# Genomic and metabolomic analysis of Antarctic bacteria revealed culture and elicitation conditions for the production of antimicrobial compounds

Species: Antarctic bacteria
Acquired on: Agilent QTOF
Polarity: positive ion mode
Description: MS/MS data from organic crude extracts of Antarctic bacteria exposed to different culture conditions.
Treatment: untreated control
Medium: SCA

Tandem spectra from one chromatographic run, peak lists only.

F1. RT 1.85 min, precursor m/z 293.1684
{57.0279, 55}
{79.0088, 32}
{95.0372, 100}
{99.0342, 34}
{100.0355, 40}
{102.0026, 38}
{109.0533, 29}
{110.9940, 35}
{125.0150, 64}
{137.0788, 50}
{141.0704, 33}
{149.0033, 33}
{152.0278, 42}
{153.0379, 27}
{154.0300, 42}
{154.9874, 52}
{163.0620, 38}
{179.0952, 27}
{185.0816, 30}
{195.0442, 57}
{209.0625, 41}
{233.0704, 29}
{235.0758, 33}
{237.0508, 38}
{249.0732, 30}
{257.1277, 31}
{276.1141, 50}
{293.1726, 29}

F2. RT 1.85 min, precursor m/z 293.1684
{55.0135, 57}
{57.0298, 89}
{67.0110, 36}
{68.9535, 27}
{69.0249, 38}
{71.9731, 29}
{79.0070, 29}
{81.0220, 35}
{83.0378, 22}
{93.0219, 100}
{99.0309, 40}
{105.0220, 49}
{107.0298, 39}
{119.0339, 20}
{121.0552, 21}
{122.0054, 48}
{123.0238, 35}
{130.0204, 21}
{134.0535, 15}
{137.0451, 29}
{143.0260, 15}
{147.0249, 20}
{159.0264, 26}
{166.0100, 15}
{174.0721, 18}
{200.0635, 15}
{204.0217, 26}
{210.0144, 34}

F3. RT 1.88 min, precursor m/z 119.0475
{52.9969, 2}
{55.0144, 2}
{60.0354, 3}
{64.9955, 35}
{66.9851, 2}
{67.0117, 4}
{76.9933, 16}
{79.0086, 6}
{88.9902, 1}
{91.0072, 100}
{91.9726, 2}
{92.0117, 7}
{93.0227, 5}
{93.9923, 5}
{94.9865, 2}
{95.0391, 1}
{103.0012, 3}
{104.0161, 1}
{105.0179, 3}
{105.0268, 2}
{106.0253, 1}

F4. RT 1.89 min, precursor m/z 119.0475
{49.9745, 2}
{50.9839, 29}
{51.9773, 8}
{51.9912, 5}
{53.0017, 1}
{54.9757, 8}
{55.8920, 1}
{59.0245, 2}
{61.9729, 2}
{62.8844, 1}
{62.9777, 2}
{64.9955, 100}
{65.9995, 18}
{66.9848, 30}
{67.0111, 2}
{68.9358, 1}
{69.9968, 1}
{76.9932, 20}
{77.9980, 6}
{79.0069, 3}
{88.9935, 4}
{91.0070, 13}
{92.0087, 3}
{93.0202, 1}
{93.9917, 9}
{106.9984, 1}

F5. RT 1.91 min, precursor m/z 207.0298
{54.9811, 44}
{69.0280, 34}
{95.0383, 45}
{101.0072, 38}
{107.0332, 19}
{110.0157, 11}
{111.0318, 20}
{113.9991, 32}
{115.0217, 36}
{118.9998, 45}
{121.0487, 51}
{135.0645, 16}
{147.0228, 63}
{149.0419, 100}
{149.0782, 42}
{153.0359, 84}
{164.0172, 22}
{165.0761, 37}
{167.0492, 34}
{179.0668, 26}
{190.9512, 51}
{193.0639, 21}

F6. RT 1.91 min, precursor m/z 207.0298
{58.0348, 14}
{69.0259, 21}
{79.0131, 66}
{81.0242, 58}
{96.9781, 19}
{105.0215, 27}
{118.9996, 24}
{121.0104, 7}
{122.0216, 28}
{123.0351, 18}
{133.0466, 10}
{133.9616, 45}
{143.0319, 23}
{149.0112, 24}
{174.0535, 3}
{190.9448, 100}
{191.9468, 48}
{193.0165, 6}

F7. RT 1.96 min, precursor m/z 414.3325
{67.0398, 6}
{95.0708, 9}
{98.0852, 23}
{103.0391, 8}
{114.0773, 23}
{117.0561, 10}
{124.0960, 6}
{136.0959, 10}
{147.1016, 6}
{150.1134, 100}
{151.1192, 27}
{153.1305, 12}
{155.0692, 8}
{159.1010, 16}
{161.1216, 13}
{165.1364, 7}
{176.1288, 6}
{190.1362, 6}
{204.1586, 39}
{205.1635, 9}
{253.1795, 7}
{297.0907, 12}
{326.2502, 6}
{366.2632, 8}
{382.2896, 7}
{383.2979, 17}
{396.3116, 35}
{397.3100, 39}

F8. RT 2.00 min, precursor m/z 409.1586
{59.0396, 41}
{86.0830, 90}
{112.1073, 35}
{135.1017, 40}
{137.0419, 35}
{189.0743, 100}
{193.1057, 39}
{217.1479, 39}
{225.0720, 79}
{231.0975, 10}
{237.9018, 17}
{241.1830, 26}
{243.1252, 26}
{251.1050, 67}
{280.1104, 22}
{289.0525, 22}
{321.1804, 25}
{351.2232, 10}
{355.1424, 60}
{393.2388, 45}

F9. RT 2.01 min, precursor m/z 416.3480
{122.0840, 14}
{169.0305, 100}
{174.0963, 50}
{247.1094, 58}
{250.9674, 24}
{359.1241, 18}
{377.2183, 82}
{381.2066, 35}
{399.1511, 36}
{399.2823, 44}
{403.1475, 26}

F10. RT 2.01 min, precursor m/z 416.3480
{99.0676, 46}
{101.0764, 17}
{109.0505, 46}
{114.0786, 34}
{125.0792, 22}
{150.1201, 90}
{161.1162, 33}
{181.0075, 79}
{205.0668, 32}
{229.1113, 21}
{239.0954, 30}
{261.1318, 42}
{263.1527, 100}
{304.0893, 15}
{307.1404, 53}
{315.0260, 50}
{331.2099, 32}
{363.1345, 46}
{373.1845, 22}
{375.2041, 32}
{384.3074, 40}
{401.1363, 20}
{402.0833, 39}

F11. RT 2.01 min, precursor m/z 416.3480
{67.0444, 10}
{84.0668, 7}
{93.0585, 3}
{98.0816, 13}
{107.0689, 7}
{124.0961, 13}
{145.0834, 13}
{147.1021, 5}
{149.1096, 4}
{150.1128, 100}
{151.1174, 31}
{152.1266, 4}
{161.1188, 5}
{199.1296, 7}
{204.1597, 58}
{205.1706, 17}
{220.0701, 9}
{255.1935, 6}
{274.0954, 3}
{274.2213, 3}
{328.2404, 9}
{356.2666, 7}
{356.2889, 5}
{384.3152, 6}
{398.3225, 26}
{399.3384, 13}
{399.3635, 4}

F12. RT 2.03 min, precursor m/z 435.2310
{80.9802, 6}
{85.0243, 3}
{106.9651, 5}
{122.9901, 100}
{123.0325, 27}
{129.9931, 5}
{131.0086, 26}
{135.0301, 6}
{149.0792, 13}
{157.0471, 24}
{169.0992, 51}
{169.1344, 3}
{172.0117, 31}
{209.0020, 19}
{211.0667, 29}
{236.1103, 10}
{241.1032, 19}
{257.1001, 14}
{261.0856, 32}
{273.0958, 3}
{277.1499, 18}
{289.3187, 8}
{307.0948, 18}
{318.1183, 12}
{319.1028, 10}
{377.1896, 16}
{378.1921, 34}
{391.1956, 22}

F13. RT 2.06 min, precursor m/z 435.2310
{71.0074, 69}
{84.9812, 63}
{90.9675, 38}
{125.0132, 46}
{145.0312, 49}
{169.0320, 46}
{207.0383, 58}
{226.0542, 19}
{235.1125, 37}
{239.0897, 29}
{257.0937, 27}
{262.0431, 32}
{267.0984, 19}
{273.1058, 25}
{293.1667, 18}
{318.1246, 20}
{377.1858, 51}
{401.2561, 26}
{419.1999, 100}
{420.1552, 19}
{421.2531, 34}

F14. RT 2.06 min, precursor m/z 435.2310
{68.9876, 16}
{72.0341, 100}
{80.9023, 60}
{82.9998, 49}
{89.0120, 27}
{93.0227, 50}
{95.0359, 79}
{98.0485, 33}
{108.9787, 32}
{109.0166, 87}
{120.0279, 90}
{121.0076, 63}
{121.0544, 34}
{122.0564, 43}
{123.0281, 100}
{130.0128, 37}
{137.0445, 26}
{161.0613, 12}
{187.0966, 33}
{191.0601, 48}
{201.0645, 24}
{278.1234, 22}
{303.1444, 68}
{313.1110, 27}
{321.1643, 40}
{338.1234, 14}
{374.1241, 14}
{377.1694, 48}

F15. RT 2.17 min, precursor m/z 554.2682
{57.0352, 81}
{59.0073, 98}
{89.0130, 80}
{95.0370, 100}
{117.0460, 40}
{124.9666, 66}
{128.0959, 22}
{133.0429, 25}
{151.0575, 38}
{152.9994, 57}
{176.9949, 25}
{242.2272, 60}
{256.0071, 49}
{281.0262, 39}
{299.1025, 49}
{301.1123, 59}
{307.1312, 42}
{332.1425, 47}
{343.1076, 55}
{363.1111, 24}
{368.1133, 30}
{383.1283, 25}
{393.1676, 27}
{419.1635, 65}
{454.1587, 42}
{471.2357, 24}
{526.2252, 76}
{536.2263, 26}

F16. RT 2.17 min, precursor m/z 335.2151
{54.9783, 63}
{109.0148, 51}
{121.0493, 45}
{122.9894, 56}
{127.0066, 36}
{133.0372, 40}
{140.0594, 53}
{165.1131, 31}
{169.0365, 60}
{171.0473, 50}
{173.0434, 40}
{175.0920, 64}
{181.0258, 40}
{181.0679, 40}
{181.1004, 29}
{201.1091, 34}
{205.0653, 30}
{206.0582, 58}
{223.0230, 38}
{247.1529, 80}
{271.1152, 40}
{273.1635, 33}
{301.0795, 34}
{317.0945, 29}
{317.1581, 100}
{317.1907, 40}
{319.2127, 43}
{320.0946, 40}

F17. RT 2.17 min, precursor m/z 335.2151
{54.9758, 15}
{68.9878, 21}
{79.9755, 19}
{109.0510, 50}
{110.9556, 82}
{123.0278, 12}
{133.0313, 15}
{138.0111, 15}
{141.0388, 13}
{151.0961, 27}
{161.0435, 15}
{169.0536, 20}
{178.9890, 17}
{179.0121, 15}
{179.0863, 18}
{190.1175, 14}
{205.1008, 12}
{221.0494, 15}
{247.1477, 100}
{248.1497, 16}
{262.0810, 12}
{274.1643, 27}
{279.1413, 14}
{290.1957, 24}
{307.0649, 26}
{317.1533, 75}
{318.1567, 23}
{321.0985, 19}

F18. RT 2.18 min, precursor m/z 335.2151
{55.0144, 84}
{67.0100, 41}
{68.9898, 53}
{69.0306, 33}
{81.0237, 53}
{85.0360, 22}
{86.0239, 70}
{93.0204, 40}
{105.0183, 20}
{107.0368, 21}
{109.0534, 40}
{110.9940, 53}
{111.0306, 38}
{114.0116, 20}
{120.0412, 25}
{123.0444, 20}
{125.0421, 21}
{133.0546, 24}
{159.0666, 24}
{161.0444, 48}
{169.0219, 100}
{201.0794, 25}
{212.9558, 31}
{232.0065, 31}
{252.0126, 21}
{260.0465, 25}
{276.0167, 20}
{280.1405, 35}

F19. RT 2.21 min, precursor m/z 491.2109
{72.0380, 60}
{73.0417, 3}
{73.9897, 2}
{95.0396, 2}
{120.0302, 100}
{121.0340, 10}
{122.9858, 2}
{123.0384, 10}
{160.9255, 2}
{163.0176, 2}
{171.0932, 10}
{174.0769, 8}
{178.0271, 3}
{179.0301, 4}
{183.0264, 3}
{185.0345, 2}
{199.0887, 3}
{209.0670, 2}
{219.0950, 26}
{220.0797, 3}
{247.0931, 5}
{263.0109, 4}
{267.0939, 5}
{268.0944, 2}
{305.1469, 2}
{383.1877, 3}
{391.1141, 3}
{392.1167, 3}

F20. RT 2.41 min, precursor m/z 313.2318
{81.0720, 100}

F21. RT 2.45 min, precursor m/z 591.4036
{318.9347, 1}
{591.4084, 100}

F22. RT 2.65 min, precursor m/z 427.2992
{69.0338, 1}
{81.0321, 3}
{99.1135, 2}
{129.0521, 1}
{217.1208, 3}
{272.1491, 2}
{343.2241, 1}
{411.3167, 1}
{413.3177, 2}
{413.3403, 1}
{427.3029, 100}

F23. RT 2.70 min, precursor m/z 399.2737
{71.0884, 1}
{97.1007, 2}
{109.1019, 4}
{109.9263, 2}
{115.0381, 5}
{130.8653, 2}
{185.0738, 2}
{196.1301, 2}
{296.2959, 2}
{383.2980, 3}
{399.2712, 100}

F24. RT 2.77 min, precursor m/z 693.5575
{194.0872, 1}
{528.0951, 2}
{561.3251, 1}
{607.4393, 1}
{689.1931, 1}
{689.5377, 1}
{693.5649, 100}

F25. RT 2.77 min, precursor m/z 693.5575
{135.0419, 1}
{184.0917, 1}
{281.1102, 1}
{292.1312, 1}
{311.1904, 1}
{333.2754, 1}
{389.2519, 1}
{439.3311, 1}
{609.4316, 1}
{628.4413, 1}
{649.4761, 1}
{659.3641, 1}
{679.1446, 1}
{693.5630, 100}

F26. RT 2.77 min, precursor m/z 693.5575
{64.9755, 3}
{71.0862, 1}
{80.0215, 2}
{193.0786, 1}
{200.0857, 2}
{223.1320, 2}
{225.0704, 1}
{259.1653, 2}
{266.2852, 2}
{269.1385, 2}
{393.3452, 2}
{399.3037, 2}
{414.2739, 2}
{421.2498, 2}
{423.1343, 1}
{426.1469, 2}
{436.2288, 1}
{439.2873, 4}
{553.3779, 1}
{596.3962, 1}
{600.0947, 1}
{610.3088, 1}
{612.3088, 2}
{635.4744, 2}
{639.3315, 3}
{661.3615, 2}
{668.4092, 2}
{693.5607, 100}

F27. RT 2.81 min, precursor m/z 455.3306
{162.8255, 1}
{455.3343, 100}

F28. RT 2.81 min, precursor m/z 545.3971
{108.0926, 3}
{113.0597, 4}
{119.0836, 2}
{136.0818, 2}
{138.0776, 13}
{151.0748, 7}
{165.0878, 2}
{177.0890, 4}
{177.1150, 5}
{194.1858, 3}
{221.1438, 2}
{227.2070, 4}
{237.1073, 4}
{239.2430, 3}
{253.1013, 3}
{263.1222, 2}
{295.1228, 3}
{337.2675, 3}
{387.3006, 3}
{435.2197, 3}
{459.3380, 4}
{485.3601, 2}
{486.2069, 2}
{487.2358, 3}
{517.3263, 2}
{527.3673, 5}
{528.4651, 2}
{545.4002, 100}

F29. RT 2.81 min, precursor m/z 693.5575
{59.0591, 3}
{117.0874, 2}
{197.0810, 1}
{291.2095, 1}
{391.1574, 2}
{537.1749, 1}
{658.4808, 1}
{666.5120, 3}
{690.4274, 1}
{693.5609, 100}

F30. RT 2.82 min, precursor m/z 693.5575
{119.0493, 1}
{137.1347, 1}
{138.0861, 1}
{165.0828, 1}
{195.1366, 1}
{265.2192, 1}
{326.2359, 1}
{349.3206, 2}
{354.2257, 1}
{365.2231, 1}
{389.3177, 1}
{390.2871, 1}
{429.2712, 1}
{493.3148, 1}
{533.3819, 1}
{562.3307, 1}
{583.3481, 1}
{597.4108, 1}
{603.4349, 1}
{652.3959, 1}
{655.4915, 1}
{657.4199, 1}
{659.5089, 1}
{660.4183, 1}
{677.4241, 1}
{690.2263, 1}
{693.5617, 100}

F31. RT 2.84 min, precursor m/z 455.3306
{455.3340, 100}

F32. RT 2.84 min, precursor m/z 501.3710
{63.9082, 11}
{85.0260, 15}
{222.1395, 48}
{222.8091, 8}
{247.1552, 9}
{281.0443, 9}
{333.2853, 14}
{339.2885, 25}
{374.0120, 10}
{385.2948, 19}
{401.1833, 4}
{445.3673, 10}
{489.0551, 29}
{501.3672, 100}

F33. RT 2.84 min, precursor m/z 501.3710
{97.0611, 37}
{135.1203, 13}
{149.0448, 39}
{165.0495, 18}
{175.1446, 13}
{206.0715, 38}
{219.1796, 26}
{249.1727, 23}
{263.1697, 11}
{321.2375, 11}
{322.2102, 4}
{387.3198, 13}
{402.3404, 23}
{403.2772, 21}
{458.3459, 5}
{460.1169, 6}
{489.0543, 27}
{499.2850, 5}
{501.3778, 100}

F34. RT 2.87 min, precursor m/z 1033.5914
{231.0221, 1}
{485.2004, 6}
{533.4771, 1}
{562.7435, 2}
{591.5347, 2}
{621.6196, 7}
{824.2586, 1}
{1027.2308, 2}
{1027.7163, 6}
{1030.7207, 1}
{1033.5957, 100}

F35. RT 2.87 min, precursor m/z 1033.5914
{489.2375, 2}
{583.3065, 7}
{604.2592, 3}
{1015.5784, 2}
{1027.3195, 3}
{1030.7136, 2}
{1033.5905, 100}

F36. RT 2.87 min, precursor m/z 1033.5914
{59.0498, 8}
{117.0940, 11}
{176.0752, 5}
{350.2154, 2}
{375.3529, 5}
{457.2059, 3}
{469.3229, 8}
{511.2856, 1}
{511.3153, 6}
{512.3340, 6}
{535.2453, 7}
{614.3990, 5}
{637.4784, 4}
{668.4077, 7}
{669.4102, 5}
{724.4998, 4}
{743.4308, 3}
{886.5414, 4}
{975.5975, 4}
{978.6255, 1}
{990.5590, 6}
{1015.5621, 3}
{1028.3616, 2}
{1029.6709, 1}
{1030.1835, 1}
{1033.5961, 100}

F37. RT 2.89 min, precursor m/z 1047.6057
{463.2980, 2}
{809.3668, 1}
{824.9344, 1}
{948.0441, 1}
{1005.5156, 2}
{1005.7390, 1}
{1019.1688, 1}
{1043.0867, 1}
{1047.6099, 100}

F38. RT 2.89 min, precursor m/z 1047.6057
{303.6970, 1}
{344.1543, 2}
{453.2159, 2}
{549.2688, 1}
{763.4477, 1}
{769.3490, 1}
{794.3568, 1}
{801.4818, 2}
{820.4352, 1}
{880.2733, 1}
{900.5515, 1}
{965.4533, 1}
{975.5678, 1}
{977.1141, 1}
{989.0380, 1}
{1041.3434, 1}
{1041.7563, 1}
{1042.6382, 1}
{1043.3180, 1}
{1047.6152, 100}

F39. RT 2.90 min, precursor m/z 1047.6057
{159.1331, 4}
{209.1260, 2}
{343.1022, 1}
{369.7925, 2}
{417.1477, 1}
{420.1430, 2}
{427.1685, 2}
{443.2018, 1}
{459.1789, 2}
{485.3629, 1}
{486.2112, 2}
{533.1833, 1}
{549.2688, 1}
{604.2997, 2}
{626.2751, 2}
{712.3907, 2}
{739.5159, 3}
{755.4828, 2}
{757.4378, 3}
{787.8140, 1}
{852.5017, 1}
{900.5532, 3}
{945.5621, 1}
{989.4741, 1}
{1018.6390, 1}
{1029.5852, 2}
{1032.6277, 1}
{1047.6100, 100}

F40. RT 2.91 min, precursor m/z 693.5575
{77.1108, 2}
{87.0408, 2}
{140.0640, 1}
{307.2811, 2}
{317.0309, 2}
{406.4156, 1}
{418.3460, 3}
{449.3089, 1}
{463.3575, 1}
{502.8703, 2}
{673.2047, 1}
{689.8568, 1}
{693.5640, 100}

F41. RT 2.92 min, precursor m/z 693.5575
{59.0466, 1}
{62.9835, 4}
{96.0515, 2}
{102.0673, 4}
{109.1065, 2}
{120.0897, 4}
{249.1425, 3}
{295.1178, 1}
{307.2205, 1}
{311.2915, 2}
{329.2380, 3}
{331.2111, 2}
{345.1678, 2}
{368.3045, 2}
{413.2589, 2}
{433.2102, 1}
{445.3961, 1}
{449.2796, 3}
{502.7616, 1}
{527.2658, 1}
{536.4201, 1}
{553.3312, 1}
{581.3419, 3}
{599.4254, 1}
{623.3470, 1}
{635.5552, 2}
{659.4744, 2}
{693.5649, 100}

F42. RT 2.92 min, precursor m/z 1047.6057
{654.4161, 1}
{741.4523, 3}
{755.4724, 2}
{795.5302, 3}
{911.1783, 3}
{1042.7069, 1}
{1047.6100, 100}

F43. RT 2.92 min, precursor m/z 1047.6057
{275.0843, 4}
{389.2915, 2}
{492.2500, 2}
{547.2096, 1}
{559.3643, 3}
{582.2817, 6}
{586.2606, 4}
{590.3679, 1}
{660.3854, 1}
{721.4139, 4}
{739.4325, 1}
{779.3629, 2}
{801.0181, 2}
{804.7806, 1}
{810.5194, 2}
{900.5266, 1}
{900.5718, 1}
{948.2663, 1}
{961.5906, 1}
{1005.7587, 2}
{1030.5728, 4}
{1040.8766, 3}
{1041.0104, 2}
{1041.3007, 1}
{1045.7437, 1}
{1047.6132, 100}

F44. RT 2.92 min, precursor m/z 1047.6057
{89.0629, 3}
{127.1434, 4}
{133.0847, 6}
{145.0254, 4}
{151.0758, 3}
{155.0804, 3}
{301.9102, 2}
{311.1066, 6}
{403.1877, 3}
{483.3712, 4}
{484.3407, 5}
{514.2966, 5}
{552.3738, 3}
{609.2304, 2}
{618.2821, 4}
{625.0916, 3}
{722.2440, 2}
{739.4946, 2}
{751.4308, 4}
{794.3970, 4}
{807.3696, 3}
{854.5940, 4}
{878.5231, 2}
{900.5270, 8}
{921.3822, 3}
{1029.5934, 6}
{1030.6162, 2}
{1047.6150, 100}

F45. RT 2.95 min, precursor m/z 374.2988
{169.0428, 3}
{374.3014, 100}

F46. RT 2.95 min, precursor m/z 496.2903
{496.2953, 100}

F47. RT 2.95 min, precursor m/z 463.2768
{51.9011, 4}
{143.1043, 2}
{151.0287, 5}
{355.2184, 13}
{460.9112, 5}
{463.2754, 100}

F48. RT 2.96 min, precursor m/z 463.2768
{188.0349, 28}
{355.2301, 78}
{356.2202, 20}
{408.2713, 100}
{419.2857, 30}
{445.3152, 22}

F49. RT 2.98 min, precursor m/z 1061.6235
{315.0954, 1}
{416.8048, 1}
{793.3494, 1}
{914.5522, 1}
{1031.9399, 1}
{1061.6345, 100}

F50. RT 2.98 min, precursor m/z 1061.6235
{358.1393, 1}
{388.1803, 1}
{400.1573, 1}
{565.2025, 2}
{914.5528, 1}
{1035.9060, 1}
{1056.5636, 1}
{1061.6307, 100}

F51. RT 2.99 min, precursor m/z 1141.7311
{69.0325, 10}
{331.2367, 11}
{452.2275, 5}
{474.3030, 4}
{582.2795, 8}
{584.3016, 5}
{607.3954, 7}
{682.2698, 12}
{785.3114, 5}
{802.0266, 4}
{833.5569, 4}
{919.5574, 6}
{1001.5406, 9}
{1053.5941, 6}
{1054.5977, 4}
{1060.7714, 5}
{1074.1133, 8}
{1075.6367, 25}
{1075.7343, 4}
{1076.6453, 16}
{1077.6395, 12}
{1078.4810, 5}
{1097.6171, 49}
{1097.6538, 18}
{1098.6388, 26}
{1099.6384, 12}
{1111.7202, 4}
{1141.7372, 100}
